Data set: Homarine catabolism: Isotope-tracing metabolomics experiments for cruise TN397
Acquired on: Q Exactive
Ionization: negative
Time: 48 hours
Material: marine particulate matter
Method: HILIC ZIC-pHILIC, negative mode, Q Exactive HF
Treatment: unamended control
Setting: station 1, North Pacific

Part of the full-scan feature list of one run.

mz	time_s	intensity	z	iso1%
131.0435	182	5.7e4	-	-
122.9666	182	5.3e4	-	-
105.9823	182	4.2e4	-	-
114.9352	183	1.3e5	-	-
201.0891	183	7.6e4	-	-
200.0575	183	6.8e4	-	-
110.0714	183	5.7e4	-	-
147.0557	183	5.0e4	-	-
96.9837	183	4.9e4	-	-
143.0705	183	4.7e4	-	-
218.1047	184	5.3e4	-	-
227.1049	184	4.4e4	-	-
61.0019	185	2.8e5	-	-
210.0593	185	1.2e5	-	-
221.1544	185	4.8e4	-	-
98.9657	186	2.1e5	-	-
214.0808	186	1.1e5	-	-
213.0889	186	8.3e4	-	-
228.0890	186	7.7e4	-	-
199.1700	186	7.2e4	-	-
61.0368	186	6.1e4	-	-
99.0553	186	5.8e4	-	-
174.9369	187	7.5e4	-	-
228.0698	187	6.4e4	-	-
293.1764	187	6.4e4	-	-
226.9714	188	4.6e4	-	-
96.9088	189	7.3e4	-	-
93.0003	189	4.8e4	-	-
76.0029	190	1.5e5	-	-
336.3277	190	6.4e4	-	-
117.9277	190	6.3e4	-	-
79.0290	190	1.3e5	-	-
155.0356	190	7.9e4	-	-
103.0292	190	4.9e4	-	-
121.0591	191	8.8e4	-	-
160.0702	191	5.3e4	-	-
109.9410	191	4.9e4	-	-
251.1050	191	3.8e4	-	-
176.0825	192	6.6e4	-	-
99.0189	193	4.9e5	-	-
65.9974	193	4.8e5	-	-
69.0082	193	4.8e5	-	-
125.0347	193	4.8e5	-	-
98.0236	193	4.3e5	-	-
84.0192	193	4.2e5	-	-
111.0190	193	3.7e5	-	-
135.0667	193	3.4e5	-	-
121.0398	193	3.2e5	-	-
134.0715	193	3.0e5	-	-
98.0349	193	2.9e5	-	-
113.0346	193	2.7e5	-	-
112.0506	193	2.2e5	-	-
161.0461	193	2.2e5	-	-
72.9919	193	2.1e5	-	-
94.0036	193	2.0e5	-	-
140.0456	193	2.0e5	-	-
94.0400	193	2.0e5	-	-
137.0348	193	1.9e5	-	-
160.0622	193	1.7e5	-	-
127.0503	193	1.7e5	-	-
126.0300	193	1.7e5	-	-
179.0569	193	1.6e5	-	-
148.0621	193	1.6e5	-	-
173.0458	193	1.6e5	-	-
87.0189	193	1.6e5	-	-
137.0460	193	1.6e5	-	-
139.0505	193	1.5e5	-	-
154.0614	193	1.5e5	-	-
85.0396	193	1.5e5	-	-
135.0303	193	1.5e5	-	-
151.0617	193	1.5e5	-	-
115.0503	193	1.5e5	-	-
110.0237	193	1.4e5	-	-
101.0346	193	1.3e5	-	-
80.0243	193	1.3e5	-	-
93.0447	193	1.3e5	-	-
191.0934	193	1.3e5	-	-
122.0714	193	1.2e5	-	-
150.0300	193	1.2e5	-	-
193.0728	193	1.1e5	-	-
112.0394	193	1.1e5	-	-
119.0354	193	1.1e5	-	-
149.0825	193	1.1e5	-	-
188.0574	193	1.0e5	-	-
164.0572	193	8.8e4	-	-
123.0302	193	8.7e4	-	-
85.0032	193	8.4e4	-	-
110.0713	193	8.3e4	-	-
176.0573	193	8.3e4	-	-
243.1000	193	8.0e4	-	-
134.0463	193	7.9e4	-	-
116.0343	193	7.7e4	-	-
112.0142	193	7.6e4	-	-
178.0729	193	7.0e4	-	-
99.0553	193	6.9e4	-	-
151.0392	193	6.8e4	-	-
201.0890	193	6.8e4	-	-
115.0139	193	6.2e4	-	-
114.0551	193	5.6e4	-	-
148.0701	194	5.8e4	-	-
